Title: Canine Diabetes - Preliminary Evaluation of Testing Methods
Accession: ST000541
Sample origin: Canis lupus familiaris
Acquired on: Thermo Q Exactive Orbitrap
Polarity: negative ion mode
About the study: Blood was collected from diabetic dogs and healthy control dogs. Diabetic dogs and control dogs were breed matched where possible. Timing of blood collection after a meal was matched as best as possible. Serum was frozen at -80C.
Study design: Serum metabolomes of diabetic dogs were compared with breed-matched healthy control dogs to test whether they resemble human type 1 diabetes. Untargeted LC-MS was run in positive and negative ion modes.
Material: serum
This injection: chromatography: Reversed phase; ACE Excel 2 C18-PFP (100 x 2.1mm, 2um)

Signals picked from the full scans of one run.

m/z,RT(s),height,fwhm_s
239.0771,62,1.8e5,2
227.1148,62,1.9e5,2
190.9284,63,2.4e5,12
317.1100,63,1.3e5,2
126.0197,63,4.4e5,3
185.0566,63,8.9e4,3
187.1087,63,8.4e4,2
275.9813,63,7.2e4,3
146.9386,63,1.7e5,12
244.9914,63,1.4e5,3
234.0256,63,1.1e5,4
115.0036,63,3.2e5,3
264.9654,63,8.8e4,3
256.0073,63,7.8e4,3
260.0885,64,3.6e5,3
298.9167,64,1.4e5,6
152.9959,64,8.0e4,2
156.9753,64,6.3e5,21
163.0248,64,2.7e5,3
178.0542,65,8.6e4,2
293.0811,65,2.5e5,3
222.0076,65,1.5e5,4
139.0513,65,1.9e5,2
84.9903,65,1.5e5,16
196.0726,65,3.8e5,3
225.0437,66,2.5e5,2
247.0932,66,1.4e5,3
263.0517,66,9.6e4,3
215.0151,66,2.7e5,2
131.0349,66,5.2e5,2
114.0196,66,2.7e5,3
270.0096,66,8.2e4,3
203.0562,66,7.0e4,2
191.0197,66,2.3e5,3
221.9403,66,1.8e5,5
242.9433,66,1.4e5,11
204.9795,66,1.3e5,11
96.0088,66,9.1e4,4
251.9730,66,7.5e4,3
262.0016,67,2.9e5,4
